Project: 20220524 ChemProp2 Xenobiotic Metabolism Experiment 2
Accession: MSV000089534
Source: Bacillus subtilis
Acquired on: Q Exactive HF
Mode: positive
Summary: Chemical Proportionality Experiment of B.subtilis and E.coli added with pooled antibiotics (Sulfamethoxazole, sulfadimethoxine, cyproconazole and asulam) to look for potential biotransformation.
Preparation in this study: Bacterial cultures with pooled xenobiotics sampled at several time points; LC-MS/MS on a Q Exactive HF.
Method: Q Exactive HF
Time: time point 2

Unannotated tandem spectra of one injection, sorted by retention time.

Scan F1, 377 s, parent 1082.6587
(86.0966 22)|(289.1516 10)|(365.2495 8)|(366.2535 7)|(369.1385 7)|(454.2462 7)|(499.2686 8)|(575.5483 6)|(700.4820 11)|(739.4686 15)|(740.4825 13)|(1064.6555 35)|(1082.6583 100)

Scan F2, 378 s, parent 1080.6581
(120.0694 4)|(176.0657 6)|(286.1140 12)|(289.1513 17)|(304.1245 5)|(365.2513 22)|(369.1401 18)|(375.2370 5)|(397.2164 4)|(431.2656 4)|(453.2431 16)|(476.2862 9)|(498.2663 10)|(698.4802 14)|(711.4052 6)|(716.4937 6)|(720.4666 5)|(729.4129 6)|(738.4735 27)|(1044.6335 7)|(1062.6447 30)|(1080.6532 100)

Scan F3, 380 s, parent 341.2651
(75.0492 4)|(202.0211 4)|(208.7652 4)|(217.9417 39)|(217.9684 12)|(303.3205 7)|(341.2654 100)

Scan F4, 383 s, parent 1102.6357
(153.9511 6)|(158.9648 6)|(226.9504 6)|(303.3154 10)|(330.1862 5)|(351.2175 5)|(365.2508 18)|(369.1378 9)|(409.1328 29)|(476.2824 6)|(698.4768 7)|(716.4832 13)|(721.0859 6)|(730.6138 5)|(738.4717 7)|(751.3848 11)|(760.4530 11)|(767.0837 5)|(786.4589 8)|(862.4150 9)|(1084.6262 36)|(1102.6328 100)

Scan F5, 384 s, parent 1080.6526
(120.0698 4)|(216.9225 4)|(286.1154 11)|(289.1508 11)|(303.3416 5)|(304.1213 5)|(365.2520 17)|(369.1392 19)|(385.1845 4)|(453.2439 14)|(476.2860 6)|(481.2366 4)|(498.2664 10)|(598.3284 4)|(698.4739 17)|(711.4059 5)|(716.4935 5)|(720.4734 5)|(729.4098 5)|(738.4753 24)|(1062.6421 26)|(1080.6543 100)

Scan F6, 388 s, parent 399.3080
(145.0069 6)|(216.9162 5)|(233.2728 5)|(268.1510 5)|(293.7336 7)|(303.3378 8)|(333.9229 6)|(399.3089 100)

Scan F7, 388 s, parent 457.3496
(72.0267 5)|(74.0971 9)|(133.1456 5)|(184.8882 11)|(224.9072 15)|(252.8742 9)|(258.8983 6)|(319.3764 5)|(457.3506 100)

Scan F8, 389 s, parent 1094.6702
(172.0342 4)|(286.1128 13)|(289.1514 11)|(299.1948 4)|(303.3454 4)|(304.1244 4)|(365.2512 13)|(369.1380 17)|(387.1522 4)|(387.2338 4)|(453.2422 10)|(476.2854 6)|(498.2722 9)|(711.4028 5)|(712.4952 12)|(729.4119 5)|(730.5136 4)|(734.4796 4)|(752.4915 23)|(778.5076 4)|(1076.6598 26)|(1094.6685 100)

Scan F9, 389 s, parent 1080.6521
(123.0798 5)|(132.8566 6)|(158.9641 6)|(216.9209 8)|(262.1539 5)|(286.1136 10)|(289.1501 9)|(303.3361 9)|(310.7773 5)|(365.2535 13)|(369.1400 14)|(453.2426 7)|(476.2797 7)|(498.2640 9)|(553.4312 7)|(698.4730 14)|(716.4926 8)|(733.1209 5)|(737.2558 6)|(738.4679 22)|(1062.6438 27)|(1080.6516 100)

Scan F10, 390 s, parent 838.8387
(67.0245 5)|(90.9771 46)|(93.8624 6)|(158.9642 48)|(215.9460 5)|(219.1233 52)|(226.9514 100)|(303.3341 9)|(362.9239 17)|(395.4000 6)|(589.5593 7)|(703.5225 6)|(801.2610 6)

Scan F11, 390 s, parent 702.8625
(90.9770 71)|(146.1421 4)|(158.9640 64)|(210.0763 3)|(226.9513 100)|(303.3312 8)|(312.1686 4)|(327.8336 4)|(362.9257 5)

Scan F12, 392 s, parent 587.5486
(51.9153 5)|(52.0439 5)|(234.0396 5)|(303.3310 14)|(318.1705 7)|(409.7842 6)|(498.5315 7)|(587.5461 100)

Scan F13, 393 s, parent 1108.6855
(269.0880 4)|(286.1137 13)|(289.1498 12)|(303.3351 5)|(304.1233 4)|(365.2507 18)|(369.1381 16)|(387.1514 4)|(387.2340 5)|(453.2419 10)|(476.2860 6)|(485.2381 4)|(498.2662 10)|(711.4133 6)|(726.5120 15)|(729.4116 8)|(744.5231 6)|(748.4926 4)|(766.5043 32)|(1072.6667 5)|(1090.6714 28)|(1108.6843 100)

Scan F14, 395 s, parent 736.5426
(57.0705 12)|(74.0970 100)|(219.1068 11)|(219.1336 19)|(303.3458 5)|(439.2015 6)|(495.2622 12)

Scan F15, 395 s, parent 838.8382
(90.9770 47)|(100.0886 4)|(123.8917 4)|(158.9637 52)|(226.9514 100)|(294.9369 4)|(303.3185 12)|(362.9290 22)|(430.9143 4)|(458.2097 4)|(616.2491 4)|(721.6624 6)|(775.4843 5)

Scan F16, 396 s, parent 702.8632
(71.9499 2)|(90.9771 69)|(158.9640 55)|(226.9512 100)|(303.3206 4)|(362.9237 7)

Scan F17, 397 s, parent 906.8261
(67.8928 5)|(76.9026 5)|(90.9771 45)|(142.9843 5)|(158.9643 47)|(219.0025 5)|(224.8915 15)|(226.9514 100)|(252.1852 6)|(284.1956 5)|(294.9382 6)|(302.9743 5)|(362.9243 23)|(751.4287 5)

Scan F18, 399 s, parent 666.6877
(70.0900 5)|(74.0968 18)|(90.9773 13)|(108.0141 6)|(158.9646 8)|(204.1500 5)|(218.9519 50)|(226.9509 12)|(303.3170 7)|(309.3262 26)|(310.3103 100)|(327.3356 25)

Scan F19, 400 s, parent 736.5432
(57.0706 13)|(72.0248 3)|(74.0970 100)|(128.0457 3)|(130.8596 3)|(135.0022 3)|(303.3304 10)|(338.8980 3)|(383.1429 5)|(439.2022 5)|(495.2635 8)|(551.3297 6)|(655.0698 3)|(721.0482 4)

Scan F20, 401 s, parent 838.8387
(67.9779 4)|(70.0333 4)|(90.9772 42)|(158.9640 45)|(161.9823 4)|(190.7876 4)|(219.1872 21)|(219.2144 11)|(226.9512 100)|(303.3187 5)|(362.9252 15)|(404.4204 4)|(430.9183 8)|(520.2123 5)|(547.6652 4)

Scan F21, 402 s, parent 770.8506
(73.0240 3)|(90.9771 56)|(104.1069 5)|(158.9641 49)|(226.9513 100)|(362.9237 9)|(430.9134 3)|(609.6670 3)

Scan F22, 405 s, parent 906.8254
(90.9772 43)|(158.9642 50)|(167.2042 4)|(206.8414 5)|(224.8887 11)|(224.9098 5)|(226.9517 100)|(294.9392 9)|(303.3167 5)|(362.9271 21)|(370.8577 5)|(430.9102 8)|(432.0230 5)|(470.4647 5)|(724.4643 5)|(769.2307 4)

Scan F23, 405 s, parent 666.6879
(74.0970 19)|(90.9770 14)|(102.0726 4)|(158.9642 7)|(217.9393 43)|(217.9657 13)|(226.9519 8)|(303.3265 6)|(309.3251 29)|(310.3102 100)|(327.3371 25)

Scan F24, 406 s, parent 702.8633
(89.0600 3)|(90.9770 70)|(96.9950 3)|(158.9639 58)|(226.9512 100)|(294.9395 3)|(362.9252 4)

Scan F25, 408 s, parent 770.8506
(90.9770 58)|(104.1076 5)|(158.9641 57)|(199.0464 3)|(206.8745 3)|(219.7959 20)|(226.8371 3)|(226.9512 100)|(294.9393 3)|(303.3248 4)|(362.9261 10)

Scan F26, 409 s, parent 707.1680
(58.0360 5)|(152.8120 5)|(217.9480 35)|(217.9750 39)|(303.3232 11)|(514.7791 5)|(707.1680 100)

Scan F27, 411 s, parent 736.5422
(57.0705 12)|(74.0970 100)|(91.0426 2)|(221.9805 3)|(303.3094 5)|(303.3440 4)|(327.0785 3)|(383.1409 4)|(439.2004 3)|(495.2627 10)|(551.3253 5)|(720.3389 4)

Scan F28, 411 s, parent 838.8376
(90.9770 44)|(98.9567 3)|(158.9638 44)|(190.8695 3)|(226.9511 100)|(294.9382 6)|(303.3254 5)|(362.9247 18)|(430.9106 4)|(549.7258 3)|(618.6017 3)

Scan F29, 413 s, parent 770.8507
(90.9771 64)|(119.1473 2)|(158.9642 56)|(226.9513 100)|(294.9382 3)|(362.9256 11)|(509.4286 3)|(714.2198 2)

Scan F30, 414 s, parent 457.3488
(83.9109 5)|(108.8881 5)|(184.8895 14)|(224.8858 7)|(224.9067 10)|(225.9665 5)|(230.8746 6)|(252.8744 6)|(298.6868 6)|(398.7960 6)|(410.8443 5)|(457.3493 100)

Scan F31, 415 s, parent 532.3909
(57.0705 16)|(74.0970 100)|(93.9354 4)|(131.1495 4)|(218.2600 29)|(303.3325 6)|(532.3896 23)

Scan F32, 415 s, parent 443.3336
(79.1147 3)|(89.8678 3)|(218.2671 16)|(443.3341 100)

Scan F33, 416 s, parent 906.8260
(90.9770 37)|(158.9641 40)|(166.1437 4)|(189.9973 3)|(216.9222 4)|(224.8917 9)|(226.9513 100)|(261.2526 4)|(294.9400 7)|(362.9263 19)|(470.8922 4)|(780.8399 4)

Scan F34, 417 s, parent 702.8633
(90.9770 72)|(120.1246 2)|(158.9641 61)|(226.9514 100)|(272.0932 2)|(294.9386 4)|(303.3456 4)|(362.9263 5)

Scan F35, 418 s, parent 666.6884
(74.0968 18)|(90.8809 5)|(90.9769 15)|(111.9474 5)|(158.9636 15)|(182.9423 7)|(189.9221 6)|(224.8839 12)|(226.9507 16)|(309.2884 6)|(309.3250 30)|(310.3103 100)|(311.2910 7)|(327.3360 24)|(489.1772 6)|(567.5103 5)

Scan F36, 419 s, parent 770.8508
(74.0970 3)|(90.9770 65)|(95.0427 2)|(104.1072 5)|(125.1640 2)|(158.9640 60)|(221.0716 5)|(221.0974 9)|(226.9513 100)|(240.2668 3)|(294.9394 3)|(303.3251 2)|(362.9268 11)

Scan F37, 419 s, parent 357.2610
(112.9012 3)|(218.0351 18)|(218.0618 15)|(252.0156 3)|(303.3216 5)|(357.2605 100)

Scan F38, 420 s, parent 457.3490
(74.0972 7)|(86.8632 5)|(184.8886 13)|(222.0164 26)|(457.3510 100)

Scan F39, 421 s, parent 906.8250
(90.9770 49)|(129.0451 3)|(158.9638 55)|(224.9018 9)|(226.9512 100)|(294.9378 8)|(362.9256 26)|(421.2109 4)|(430.9058 7)

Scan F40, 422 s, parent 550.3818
(57.0705 15)|(67.0834 3)|(74.0970 100)|(90.9771 6)|(95.1257 4)|(272.0247 4)|(303.3239 11)|(304.6754 4)|(488.4107 4)

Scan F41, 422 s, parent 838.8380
(90.9771 46)|(112.9249 2)|(114.1160 3)|(158.9640 46)|(226.9514 100)|(294.9395 6)|(303.3390 3)|(362.9258 15)|(430.9137 5)

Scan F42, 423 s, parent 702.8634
(81.9774 2)|(90.9771 65)|(158.9639 62)|(226.9512 100)|(265.1944 2)|(303.3223 4)|(362.9253 5)

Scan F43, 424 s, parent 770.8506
(90.9770 58)|(158.9640 55)|(185.0142 2)|(186.2198 2)|(226.9512 100)|(362.9254 9)

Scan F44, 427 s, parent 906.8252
(73.9013 3)|(90.9771 52)|(158.9639 57)|(193.1809 3)|(226.9512 100)|(294.9404 5)|(303.3186 4)|(362.9264 22)|(430.9117 9)|(530.7780 3)|(533.1163 4)|(726.3364 3)|(887.6543 4)

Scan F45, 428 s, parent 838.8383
(66.9458 2)|(71.8872 2)|(89.9227 2)|(90.9771 39)|(133.9166 3)|(158.9640 49)|(226.9513 100)|(294.9386 5)|(303.3428 6)|(362.9269 16)|(430.9136 4)|(529.1219 2)|(720.5912 4)|(795.2927 2)

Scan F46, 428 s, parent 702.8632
(90.9771 62)|(158.9640 58)|(222.0075 8)|(226.9512 100)|(265.1924 4)|(294.9375 3)|(362.9254 5)|(462.3257 2)

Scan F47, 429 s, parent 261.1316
(180.0490 3)|(229.8870 4)|(251.3070 4)|(261.1306 100)

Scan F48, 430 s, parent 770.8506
(90.9771 61)|(104.1070 2)|(158.9641 62)|(226.9512 100)|(294.9373 4)|(303.3344 2)|(329.9060 2)|(362.9237 6)|(447.4233 2)

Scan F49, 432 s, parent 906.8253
(90.9771 41)|(114.8468 3)|(158.9640 43)|(170.8254 3)|(226.9263 5)|(226.9513 100)|(258.2029 3)|(294.9382 4)|(303.3387 7)|(310.3716 3)|(362.9269 18)|(430.9125 10)|(635.8208 3)

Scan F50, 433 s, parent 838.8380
(90.9770 49)|(158.9638 45)|(167.1277 2)|(226.9512 100)|(241.7678 3)|(294.9373 6)|(303.3148 3)|(303.3457 2)|(333.3740 2)|(362.9265 19)|(430.9112 4)|(720.8636 3)

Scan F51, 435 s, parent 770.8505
(90.9770 66)|(104.1074 2)|(158.9639 61)|(226.9514 100)|(294.9389 3)|(303.3286 2)|(362.9272 10)|(430.9156 2)

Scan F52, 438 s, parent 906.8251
(90.9770 45)|(135.9549 3)|(158.9638 49)|(183.2315 2)|(226.9512 100)|(230.8464 3)|(247.8703 2)|(254.1788 3)|(294.9377 5)|(297.0363 2)|(303.3434 3)|(312.8126 2)|(359.8122 2)|(362.9256 24)|(430.9126 9)|(673.9824 3)|(832.2770 3)

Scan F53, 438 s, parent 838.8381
(74.0961 2)|(90.9771 52)|(117.9822 2)|(158.9640 47)|(188.1921 2)|(226.9513 100)|(291.3531 2)|(294.9373 6)|(303.3332 4)|(362.9268 16)|(430.9120 4)

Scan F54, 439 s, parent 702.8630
(90.9770 73)|(158.9640 63)|(224.8902 5)|(226.9512 100)|(265.1921 2)

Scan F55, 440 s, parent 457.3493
(66.0583 6)|(70.9373 5)|(74.0968 6)|(94.8692 6)|(139.1854 5)|(184.8881 13)|(221.1805 12)|(221.2069 23)|(457.3512 100)

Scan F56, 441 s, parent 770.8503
(90.9770 63)|(104.1067 2)|(158.9640 58)|(226.9512 100)|(294.9391 4)|(303.3331 4)|(362.9250 10)

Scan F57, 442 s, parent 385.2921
(97.0853 6)|(157.0178 6)|(224.9025 17)|(316.9323 7)|(342.6674 7)|(385.2926 100)

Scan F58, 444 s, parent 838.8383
(90.9770 42)|(158.9639 45)|(224.8866 5)|(226.9513 100)|(294.9378 4)|(362.9258 14)|(430.9104 4)

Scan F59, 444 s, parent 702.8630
(90.9770 68)|(158.9640 62)|(226.9513 100)|(294.9381 2)|(303.3381 3)|(362.9250 4)

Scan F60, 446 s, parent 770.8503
(90.9771 62)|(158.9640 51)|(226.9513 100)|(294.9375 3)|(303.3220 4)|(362.9262 10)

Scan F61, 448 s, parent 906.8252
(74.0976 2)|(90.9771 46)|(158.9641 45)|(224.8979 5)|(226.9513 100)|(294.9388 5)|(362.9268 21)|(393.7827 2)|(430.9137 11)|(595.5527 2)

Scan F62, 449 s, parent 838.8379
(90.9770 44)|(158.9640 44)|(219.7657 4)|(226.9512 100)|(294.9391 5)|(362.9266 17)|(430.9125 5)

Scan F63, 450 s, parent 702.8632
(90.9771 70)|(158.9640 63)|(226.9512 100)|(303.3356 4)|(362.9234 7)
